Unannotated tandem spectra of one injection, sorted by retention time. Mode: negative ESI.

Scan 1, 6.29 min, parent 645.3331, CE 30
**intense** 645.330
**moderate** 479.245
**faint** 607.292 / 141.013

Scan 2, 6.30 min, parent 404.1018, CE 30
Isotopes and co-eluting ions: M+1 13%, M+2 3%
**intense** 61.989

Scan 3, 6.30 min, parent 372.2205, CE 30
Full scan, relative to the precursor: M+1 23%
**intense** 145.098

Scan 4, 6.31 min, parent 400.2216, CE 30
**intense** 338.243 / 157.099
**moderate** 57.976 / 59.012 / 145.093
**faint** 176.011

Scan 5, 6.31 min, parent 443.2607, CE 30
**intense** 443.259 / 328.236
**moderate** 426.238 / 310.231 / 263.063
**faint** 265.149 / 59.016

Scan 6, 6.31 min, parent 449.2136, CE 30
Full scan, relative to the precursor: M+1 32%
**intense** 284.134 / 128.036 / 164.073
**moderate** 449.216 / 275.099

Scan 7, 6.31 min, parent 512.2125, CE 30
**intense** 238.082
**moderate** 59.014

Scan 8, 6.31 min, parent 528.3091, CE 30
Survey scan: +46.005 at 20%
**intense** 528.310
**faint** 186.074

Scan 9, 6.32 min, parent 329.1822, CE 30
**intense** 243.179 / 248.976
**moderate** 206.937 / 288.881 / 145.097 / 204.903 / 222.912
**faint** 59.016 / 269.241 / 172.146 / 41.999 / 269.253 / 267.151 / 246.936 / 141.012

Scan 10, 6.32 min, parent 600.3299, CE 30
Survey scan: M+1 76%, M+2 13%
**intense** 600.331
**moderate** 556.305
**faint** 570.303 / 570.328 / 258.149 / 134.089 / 258.185 / 582.339

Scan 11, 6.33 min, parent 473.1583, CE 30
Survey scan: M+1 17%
**intense** 131.046
**faint** 113.038 / 161.048 / 114.019 / 221.066 / 89.025 / 143.034 / 443.260

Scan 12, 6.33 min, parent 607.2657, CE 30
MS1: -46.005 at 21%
**intense** 265.143
**moderate** 443.041 / 265.159 / 563.216 / 145.057 / 141.015

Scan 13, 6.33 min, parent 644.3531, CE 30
**intense** 644.357
**moderate** 626.356 / 626.307 / 614.343
**faint** 614.358

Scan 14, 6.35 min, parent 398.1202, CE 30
**intense** 232.928 / 61.989

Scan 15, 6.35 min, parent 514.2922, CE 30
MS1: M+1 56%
**intense** 514.293
**moderate** 496.282 / 472.277
**faint** 173.102 / 61.988 / 454.264 / 145.060

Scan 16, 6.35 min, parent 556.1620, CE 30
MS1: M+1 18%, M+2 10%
**intense** 214.048
**faint** 455.941

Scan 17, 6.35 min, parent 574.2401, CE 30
**intense** 574.246
**moderate** 544.243 / 487.210 / 141.014

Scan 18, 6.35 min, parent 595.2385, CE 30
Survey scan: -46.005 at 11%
**intense** 141.015

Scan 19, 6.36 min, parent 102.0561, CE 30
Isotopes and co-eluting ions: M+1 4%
**intense** 61.994

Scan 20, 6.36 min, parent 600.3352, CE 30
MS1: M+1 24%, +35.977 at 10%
**intense** 600.331
**faint** 556.321 / 582.323

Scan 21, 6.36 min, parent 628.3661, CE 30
**intense** 628.362
**faint** 628.419

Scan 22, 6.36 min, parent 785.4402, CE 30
**intense** 785.445
**faint** 145.065

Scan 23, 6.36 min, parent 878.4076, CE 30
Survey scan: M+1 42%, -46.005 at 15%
**intense** 878.413
**faint** 785.975

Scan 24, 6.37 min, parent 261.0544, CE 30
**intense** 99.008
**moderate** 80.916

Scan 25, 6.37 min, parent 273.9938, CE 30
**intense** 168.030 / 96.052

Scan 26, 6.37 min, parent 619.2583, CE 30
**intense** 619.263
**moderate** 571.211 / 141.018 / 619.251

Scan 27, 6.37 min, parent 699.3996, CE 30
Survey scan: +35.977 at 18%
**intense** 699.409
**moderate** 699.376
**faint** 699.358

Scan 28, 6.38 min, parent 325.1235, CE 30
**intense** 145.062
**moderate** 127.051
**faint** 109.041 / 128.033

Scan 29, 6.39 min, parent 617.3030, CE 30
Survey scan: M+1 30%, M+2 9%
**intense** 617.305
**faint** 615.341

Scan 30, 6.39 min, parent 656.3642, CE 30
**intense** 656.370
**moderate** 617.307

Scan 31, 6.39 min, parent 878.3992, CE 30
**intense** 878.402
**faint** 143.994

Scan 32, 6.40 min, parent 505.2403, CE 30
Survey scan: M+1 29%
**intense** 505.239 / 461.216
**faint** 487.236 / 145.097 / 461.185 / 59.014 / 130.063

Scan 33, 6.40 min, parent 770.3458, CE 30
**intense** 770.357
**moderate** 726.318 / 677.429

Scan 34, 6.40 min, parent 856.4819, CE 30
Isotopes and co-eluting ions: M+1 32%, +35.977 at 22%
**intense** 856.490
**faint** 812.464

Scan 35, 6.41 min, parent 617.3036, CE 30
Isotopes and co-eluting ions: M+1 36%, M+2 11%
**intense** 617.307
**faint** 471.204

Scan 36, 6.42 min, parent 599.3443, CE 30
**intense** 599.345
**faint** 454.223 / 437.206 / 569.308 / 582.304 / 141.011 / 357.201 / 145.060 / 473.851 / 155.024 / 569.348 / 59.015 / 195.073

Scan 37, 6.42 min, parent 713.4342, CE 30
**intense** 713.443
**moderate** 695.436 / 695.414
**faint** 141.018 / 669.387 / 695.465 / 466.278

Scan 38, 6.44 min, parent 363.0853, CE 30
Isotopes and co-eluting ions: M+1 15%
**intense** 141.011

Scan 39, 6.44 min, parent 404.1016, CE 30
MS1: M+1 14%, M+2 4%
**intense** 61.989

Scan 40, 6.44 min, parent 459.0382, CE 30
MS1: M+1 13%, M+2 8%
**intense** 116.928
**faint** 294.894 / 296.142 / 265.131 / 117.033 / 99.930

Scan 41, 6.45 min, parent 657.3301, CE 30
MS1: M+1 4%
**intense** 315.204
**moderate** 627.336 / 639.325
**faint** 141.014 / 584.330 / 639.251 / 639.288

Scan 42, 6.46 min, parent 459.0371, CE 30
**intense** 116.928
**faint** 418.856 / 294.902 / 99.925 / 253.094 / 378.875

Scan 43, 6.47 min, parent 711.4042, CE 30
**intense** 711.402
**moderate** 681.388
**faint** 693.369 / 693.401 / 681.476 / 649.536 / 141.016 / 650.040

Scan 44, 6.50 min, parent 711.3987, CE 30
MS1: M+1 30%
**intense** 711.399
**moderate** 681.389
**faint** 693.408 / 667.396

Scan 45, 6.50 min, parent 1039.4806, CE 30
**intense** 1039.496
**faint** 1036.169

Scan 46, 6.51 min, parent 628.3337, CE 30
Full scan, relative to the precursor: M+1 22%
**intense** 610.336 / 628.339
**moderate** 584.350

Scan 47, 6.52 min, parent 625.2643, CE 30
**intense** 625.256
**moderate** 581.232
**faint** 606.995 / 524.216 / 141.016 / 59.014 / 142.054

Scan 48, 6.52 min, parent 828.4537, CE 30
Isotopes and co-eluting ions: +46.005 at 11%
**intense** 828.453
**faint** 784.442 / 784.314 / 59.016

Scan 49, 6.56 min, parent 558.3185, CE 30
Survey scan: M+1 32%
**intense** 514.296 / 558.316
**faint** 257.159 / 540.306 / 368.206 / 514.343 / 378.963 / 540.197 / 540.259 / 496.285

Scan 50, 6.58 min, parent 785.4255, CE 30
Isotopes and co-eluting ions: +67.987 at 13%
**intense** 785.437
**faint** 755.435 / 755.400 / 749.276 / 723.874 / 767.441 / 782.945 / 141.011 / 141.019 / 745.304 / 127.055

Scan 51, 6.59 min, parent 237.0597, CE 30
**intense** 158.961
**moderate** 61.989 / 116.928 / 218.859 / 134.962 / 158.899 / 176.965
**faint** 114.969 / 100.936 / 144.909 / 99.924 / 114.977 / 132.979

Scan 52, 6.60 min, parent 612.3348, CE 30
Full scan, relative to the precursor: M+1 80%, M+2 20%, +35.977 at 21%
**intense** 612.342
**moderate** 594.306 / 520.285 / 594.329 / 594.800
**faint** 141.018

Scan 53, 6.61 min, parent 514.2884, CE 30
**intense** 514.288 / 484.291 / 470.222
**moderate** 61.989
**faint** 59.015

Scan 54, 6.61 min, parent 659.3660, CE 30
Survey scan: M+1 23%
**intense** 659.373
**moderate** 615.341
**faint** 571.333 / 615.365 / 641.301

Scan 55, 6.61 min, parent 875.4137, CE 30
**intense** 875.419
**faint** 831.402

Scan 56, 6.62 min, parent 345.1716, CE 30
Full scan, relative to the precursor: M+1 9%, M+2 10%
**intense** 229.167 / 145.100
**moderate** 241.172 / 315.171 / 271.170 / 254.150 / 59.015 / 158.124 / 315.157
**faint** 141.016 / 141.094

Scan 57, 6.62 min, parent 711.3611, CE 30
**intense** 711.359
**moderate** 681.370 / 141.017

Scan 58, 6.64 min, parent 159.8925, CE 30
**intense** 59.015
**moderate** 142.894 / 60.017
**faint** 88.037

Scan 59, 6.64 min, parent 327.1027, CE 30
**intense** 208.021 / 265.149 / 186.043
**moderate** 238.028 / 141.005

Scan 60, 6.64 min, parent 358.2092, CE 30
**intense** 145.100
**moderate** 61.990

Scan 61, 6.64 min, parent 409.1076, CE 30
**intense** 59.012

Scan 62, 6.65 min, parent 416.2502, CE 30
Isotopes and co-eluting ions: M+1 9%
**intense** 372.218
**moderate** 372.234 / 371.036 / 158.137
**faint** 145.098 / 87.056 / 372.257 / 59.015

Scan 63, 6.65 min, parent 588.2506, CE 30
**intense** 544.295
**moderate** 588.244 / 500.279 / 544.205 / 353.178 / 544.230 / 500.251

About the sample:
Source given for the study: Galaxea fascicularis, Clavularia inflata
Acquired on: ABI Sciex 6600 TripleTOF
Material: whole coral holobiont
Method: HILIC, negative mode
Treatment: heat stress (33 °C)
Time: 72 h
This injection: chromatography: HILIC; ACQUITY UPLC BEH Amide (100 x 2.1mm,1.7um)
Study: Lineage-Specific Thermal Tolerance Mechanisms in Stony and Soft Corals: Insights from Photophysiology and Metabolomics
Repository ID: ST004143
